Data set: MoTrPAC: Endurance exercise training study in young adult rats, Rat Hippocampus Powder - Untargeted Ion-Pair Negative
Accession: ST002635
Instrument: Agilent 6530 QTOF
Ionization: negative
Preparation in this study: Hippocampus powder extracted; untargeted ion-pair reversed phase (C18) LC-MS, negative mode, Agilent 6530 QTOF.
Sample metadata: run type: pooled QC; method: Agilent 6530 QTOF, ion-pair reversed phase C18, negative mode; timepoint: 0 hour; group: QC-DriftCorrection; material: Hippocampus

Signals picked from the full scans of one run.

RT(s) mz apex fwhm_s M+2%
472 951.058 3.2e3 7 -
472 967.022 1.7e3 6 -
472 429.989 1.4e3 8 -
472 1121.054 1.4e3 6 -
472 1143.035 1.3e3 7 -
472 465.024 1.2e3 6 -
472 481.016 1.2e3 7 -
472 1036.037 9.7e2 5 -
473 422.954 3.5e3 7 -
473 449.058 3.5e3 6 -
473 1009.049 3.1e3 6 -
473 1185.059 3.0e3 6 -
473 1031.028 2.7e3 7 -
473 1163.081 2.5e3 6 38
473 1100.043 2.1e3 6 -
473 553.046 2.0e3 7 -
473 767.026 1.9e3 5 -
473 769.988 1.5e3 4 -
473 748.008 1.5e3 4 -
473 1113.043 1.5e3 15 -
473 524.983 1.4e3 7 -
473 745.031 1.4e3 6 -
473 1135.027 1.3e3 5 -
473 471.040 1.2e3 6 -
473 855.010 1.2e3 5 -
473 713.009 1.1e3 5 -
473 703.007 1.0e3 10 -
473 627.068 1.0e3 8 -
473 1129.005 1.0e3 5 -
473 907.090 9.8e2 6 -
474 754.023 3.9e3 6 -
474 691.028 2.8e3 6 -
474 427.014 2.0e3 7 -
474 405.032 2.0e3 6 -
474 789.005 2.0e3 6 -
474 1053.004 1.6e3 7 -
474 423.972 1.5e3 6 -
474 1094.026 1.2e3 12 -
474 768.970 1.0e3 6 -
477 1010.054 2.1e3 5 -
477 1032.035 1.9e3 8 -
478 708.020 4.7e3 5 -
478 1078.024 2.8e3 4 -
478 1019.050 2.1e3 4 -
478 1041.025 1.4e3 4 -
478 981.950 1.3e3 6 -
478 955.904 1.1e3 6 -
478 553.991 1.1e3 5 -
479 1049.072 4.2e3 6 -
479 1093.034 2.3e3 6 -
479 1104.043 1.5e3 5 -
479 970.056 1.1e3 5 -
479 992.040 1.1e3 6 -
480 532.011 3.9e3 7 -
480 607.028 3.8e3 6 -
480 61.985 2.7e3 6 -
480 1065.043 2.6e3 6 -
480 1043.060 2.6e3 6 -
480 1087.024 1.5e3 8 -
480 917.020 1.5e3 4 -
480 895.043 1.4e3 5 -
480 1065.575 1.4e3 4 -
480 444.982 1.4e3 6 -
480 924.534 1.1e3 4 -
480 801.993 1.0e3 6 -
480 364.031 9.9e2 4 -
481 622.037 4.7e3 6 -
481 517.002 4.0e3 9 -
481 1080.585 3.3e3 4 -
481 717.019 3.1e3 6 -
481 1084.573 3.1e3 4 -
481 384.006 3.1e3 5 -
481 459.989 2.4e3 5 -
481 754.010 2.4e3 5 -
481 902.554 2.0e3 4 -
481 1148.024 2.0e3 4 -
481 1095.559 1.9e3 4 -
481 446.934 1.8e3 5 -
481 1124.012 1.7e3 5 -
481 268.897 1.5e3 6 -
481 913.542 1.5e3 4 -
481 728.065 1.5e3 4 -
481 847.980 1.3e3 5 -
481 899.569 1.2e3 4 -
481 782.066 1.0e3 4 -
482 980.952 4.8e3 6 -
482 817.001 4.3e3 6 -
482 769.018 3.2e3 5 -
482 1091.575 2.8e3 4 -
482 1126.039 2.6e3 4 -
482 1134.043 2.3e3 5 -
482 749.040 2.0e3 5 -
482 1139.020 2.0e3 5 -
482 917.565 1.8e3 4 -
482 918.052 1.6e3 8 -
482 907.075 1.6e3 4 -
482 1076.568 1.2e3 4 -
482 1102.565 1.2e3 4 -
482 851.976 1.1e3 7 -
482 78.954 1.0e3 6 -
482 764.011 9.9e2 4 -
484 1104.118 1.1e3 6 -
485 1102.107 4.4e3 4 -
485 769.072 3.8e3 5 -
485 1148.100 2.3e3 4 -
485 432.017 2.2e3 4 -
485 348.042 1.7e3 3 -
485 1154.108 1.3e3 5 -
485 1124.089 1.3e3 7 -
485 1140.103 1.2e3 5 -
485 933.016 1.1e3 7 -
486 817.056 4.2e3 5 -
486 833.053 2.2e3 4 -
486 845.063 1.8e3 6 -
486 466.037 1.7e3 5 -
486 854.050 1.5e3 7 -
486 469.014 1.4e3 9 -
486 902.034 1.0e3 6 -
486 1040.040 9.8e2 9 -
488 699.076 1.6e3 8 -
488 532.005 1.5e3 5 -
488 143.993 1.2e3 5 -
489 721.056 1.4e3 7 -
490 983.995 3.2e3 25 -
492 422.999 1.2e3 18 -
493 463.012 1.3e3 11 -
500 116.929 1.8e3 5 -
500 513.253 1.2e3 6 -
501 611.143 1.1e3 24 -
502 130.945 1.8e3 9 -
503 504.999 1.2e3 22 -
506 473.260 1.3e3 5 -
508 532.044 4.1e3 5 -
508 516.011 2.6e3 3 -
509 504.045 4.0e3 14 -
509 1056.186 3.8e3 12 -
509 1081.641 3.0e3 11 -
509 1101.120 3.0e3 14 -
509 368.038 3.0e3 14 -
509 819.085 2.1e3 15 -
509 670.092 1.9e3 12 -
509 666.101 1.8e3 10 -
509 1092.631 1.7e3 11 -
509 586.048 1.5e3 14 -
509 982.019 1.1e3 28 -
510 1096.102 4.1e3 11 -
510 1059.157 3.7e3 8 -
510 1070.650 3.4e3 10 -
510 1160.140 3.3e3 11 -
510 461.996 2.3e3 13 -
510 900.125 2.1e3 11 -
510 896.615 2.0e3 10 -
510 1082.140 1.9e3 10 -
510 707.137 1.9e3 9 -
510 516.050 1.8e3 10 -
510 81.931 1.6e3 7 -
510 809.059 1.6e3 11 -
510 1013.162 1.4e3 7 -
510 1077.180 1.4e3 11 -
510 64.906 1.3e3 8 -
510 64.530 1.2e3 7 -
510 64.259 1.2e3 6 -
510 103.545 1.1e3 6 -
510 52.927 1.1e3 8 -
511 61.061 3.6e3 7 -
511 61.855 2.2e3 7 -
511 793.042 2.0e3 12 -
511 91.793 1.9e3 5 -
511 688.506 1.7e3 7 -
511 125.796 1.6e3 4 -
511 1054.196 1.5e3 7 -
511 63.345 1.3e3 7 -
511 90.766 1.3e3 5 -
511 126.470 1.2e3 5 -
512 60.009 3.3e3 5 -
512 61.114 3.3e3 7 -
512 60.116 3.2e3 6 -
512 60.037 3.1e3 4 -
512 61.167 2.7e3 6 -
512 124.245 2.6e3 5 -
512 59.853 2.6e3 5 -
512 79.267 2.6e3 7 -
512 79.151 2.3e3 4 -
512 79.328 2.1e3 4 -
512 100.807 2.1e3 5 -
512 61.221 2.1e3 6 -
512 62.174 2.0e3 8 -
512 79.208 2.0e3 4 -
512 62.333 1.9e3 8 -
512 89.744 1.7e3 6 -
512 100.743 1.7e3 4 -
512 60.746 1.6e3 6 -
512 60.906 1.5e3 7 -
512 91.887 1.5e3 5 -
512 102.107 1.4e3 5 -
512 51.299 1.4e3 6 -
512 125.871 1.2e3 4 -
512 91.748 1.1e3 6 -
512 91.607 1.1e3 5 -
512 107.527 1.1e3 4 -
512 908.107 1.0e3 12 -
512 80.387 9.7e2 6 -
513 59.802 3.1e3 6 -
513 61.696 3.0e3 8 -
513 59.907 2.9e3 6 -
513 78.961 2.6e3 10 -
513 61.616 2.5e3 8 -
513 80.565 2.5e3 6 -
513 61.538 2.3e3 6 -
513 61.776 2.0e3 7 -
513 61.010 2.0e3 7 -
513 89.650 1.9e3 5 -
513 91.700 1.7e3 6 -
513 89.836 1.7e3 5 -
513 319.038 1.7e3 9 -
513 100.677 1.6e3 4 -
513 63.133 1.5e3 8 -
513 102.303 1.5e3 5 -
513 52.854 1.4e3 9 -
513 81.751 1.3e3 6 -
513 62.015 1.2e3 10 -
513 102.367 1.2e3 5 -
513 211.001 1.1e3 9 -
513 688.705 1.0e3 8 -
514 1070.149 4.1e3 10 -
514 63.454 3.7e3 8 -
514 888.632 3.6e3 10 -
514 885.626 2.5e3 9 -
514 1098.100 2.4e3 11 -
514 63.294 2.2e3 8 -
514 62.227 2.1e3 6 -
514 81.871 1.8e3 6 -
514 63.535 1.6e3 6 -
514 732.078 1.6e3 13 -
514 63.614 1.5e3 8 -
514 63.505 1.5e3 7 -
514 64.638 1.5e3 8 -
514 63.402 1.5e3 6 -
514 103.610 1.4e3 6 -
514 410.054 1.3e3 10 -
514 65.151 1.3e3 6 -
514 83.124 1.3e3 5 -
514 126.579 1.3e3 7 -
514 753.059 1.2e3 16 -
514 63.024 1.2e3 6 -
514 65.885 1.2e3 8 -
514 795.065 1.2e3 13 -
514 128.928 1.1e3 6 -
514 558.065 1.1e3 9 -
514 1071.652 1.0e3 10 -
514 93.956 1.0e3 9 -
515 1081.140 3.9e3 11 -
515 899.624 3.3e3 12 -
515 1182.121 3.1e3 9 -
515 1161.143 2.2e3 9 -
515 897.117 2.2e3 10 -
515 1060.159 2.0e3 10 -
515 1092.130 1.8e3 7 -
515 81.811 1.7e3 6 -
515 1087.152 1.6e3 13 -
515 749.038 1.6e3 11 -
515 64.746 1.6e3 7 -
515 718.109 1.5e3 10 -
515 507.020 1.4e3 14 -
515 51.228 1.2e3 7 -
515 778.091 1.2e3 5 -
515 54.576 1.1e3 8 -
515 815.023 1.0e3 10 -
516 513.036 3.6e3 9 -
516 606.086 3.6e3 15 -
516 526.029 3.6e3 15 -
516 1084.650 2.9e3 7 -
516 432.037 2.4e3 14 -
516 797.103 2.4e3 14 -
516 942.111 1.9e3 5 -
516 835.059 1.8e3 16 -
516 466.013 1.7e3 16 -
516 472.085 1.2e3 10 -
517 813.073 4.7e3 14 -
517 450.041 4.4e3 14 -
517 709.120 3.7e3 13 -
517 516.012 3.5e3 10 -
517 1163.105 2.6e3 8 -
517 1106.127 2.6e3 8 -
517 529.004 1.8e3 8 -
517 1118.085 1.7e3 12 -
517 1102.119 1.6e3 8 -
517 884.285 1.0e3 8 -
518 532.044 4.4e3 9 -
518 885.057 3.4e3 10 -
518 816.048 2.7e3 10 -
518 1185.091 2.6e3 8 -
518 853.219 1.4e3 5 -
518 879.039 1.3e3 8 -
518 1122.099 1.3e3 5 -
518 982.017 1.3e3 21 -
518 920.034 1.1e3 10 -
519 535.019 2.4e3 11 -
519 1011.311 2.2e3 8 -
519 915.109 2.0e3 6 -
519 453.015 2.0e3 16 -
519 822.061 1.4e3 16 -
519 617.021 1.3e3 9 -
519 611.007 1.1e3 11 -
520 557.282 2.6e3 7 -
520 608.030 2.1e3 11 -
520 970.034 1.4e3 10 -
520 614.048 1.3e3 7 -
520 964.015 1.3e3 5 -
520 537.993 1.2e3 10 -
520 1051.948 1.0e3 22 -
521 901.027 1.2e3 7 -
523 130.944 1.3e3 22 -
525 61.989 4.5e3 25 -
525 306.076 1.7e3 8 -
526 506.156 3.2e3 6 -
527 528.138 1.4e3 7 -
528 463.012 1.1e3 18 -
529 517.286 2.9e3 7 -
529 59.015 1.1e3 23 -
531 124.984 1.0e3 13 -
533 115.004 1.1e3 6 -
537 675.109 1.4e3 4 -
537 604.285 1.3e3 4 -
538 601.308 3.8e3 6 -
539 1002.171 3.5e3 4 -
539 962.182 2.6e3 5 -
539 677.092 2.1e3 4 -
539 996.173 1.9e3 3 -
539 1024.155 1.4e3 4 -
539 1004.175 1.3e3 6 -
540 306.077 3.4e3 6 -
540 844.360 2.4e3 10 44
540 671.079 2.3e3 4 -
540 1118.307 1.3e3 5 -
540 1091.253 1.1e3 10 -
540 802.311 1.1e3 10 -
540 948.173 1.1e3 9 -
540 753.085 1.1e3 15 -
540 1102.244 1.1e3 11 -
543 261.073 2.7e3 7 -
543 1090.754 1.3e3 8 -
543 917.219 1.3e3 4 -
543 1055.266 1.0e3 6 -
544 667.065 2.4e3 11 -
544 275.089 2.1e3 8 -
544 731.102 1.6e3 13 -
544 939.207 1.6e3 7 -
544 652.170 1.4e3 7 -
544 482.101 1.0e3 10 -
545 773.199 2.2e3 8 -
545 928.210 1.2e3 9 -
546 561.313 2.5e3 6 -
546 247.058 1.5e3 9 -
546 733.049 1.2e3 12 -
546 661.128 1.1e3 8 -
546 909.227 1.0e3 6 -
547 669.061 2.0e3 10 -
547 881.192 1.4e3 6 -
547 1166.275 1.2e3 7 -
547 762.068 1.0e3 6 -
547 940.700 1.0e3 10 -
547 1007.239 1.0e3 6 -
549 485.102 4.8e3 7 25
549 1097.252 2.3e3 6 39
549 397.036 1.3e3 4 -
549 279.009 1.2e3 5 -
550 1038.021 3.8e3 7 -
550 117.020 2.5e3 8 -
550 1119.234 1.7e3 5 -
550 1148.219 1.2e3 5 31
552 866.141 2.8e3 8 -
552 888.121 1.5e3 7 -
552 860.128 1.0e3 7 -
553 1033.215 4.4e3 5 -
553 443.046 1.6e3 7 -
553 958.142 1.1e3 4 -
554 1076.154 3.9e3 5 -
554 887.100 3.9e3 5 -
554 645.335 3.2e3 8 -
554 676.064 2.9e3 6 -
554 1077.177 2.8e3 6 -
554 1054.172 2.4e3 4 -
554 909.081 2.4e3 5 -
554 768.126 2.2e3 7 -
554 304.061 2.2e3 7 -
554 629.134 1.7e3 7 -
554 501.031 1.7e3 5 -
554 210.029 1.4e3 5 -
554 1191.156 9.9e2 4 -
555 1098.136 3.0e3 5 -
555 557.091 2.7e3 6 -
555 421.064 2.6e3 5 -
555 1120.118 1.9e3 5 -
555 1099.156 1.4e3 7 -
555 790.107 1.3e3 6 -
555 718.142 1.2e3 5 -
555 528.026 1.1e3 6 -
555 1001.142 1.1e3 6 -
556 1035.210 4.4e3 5 -
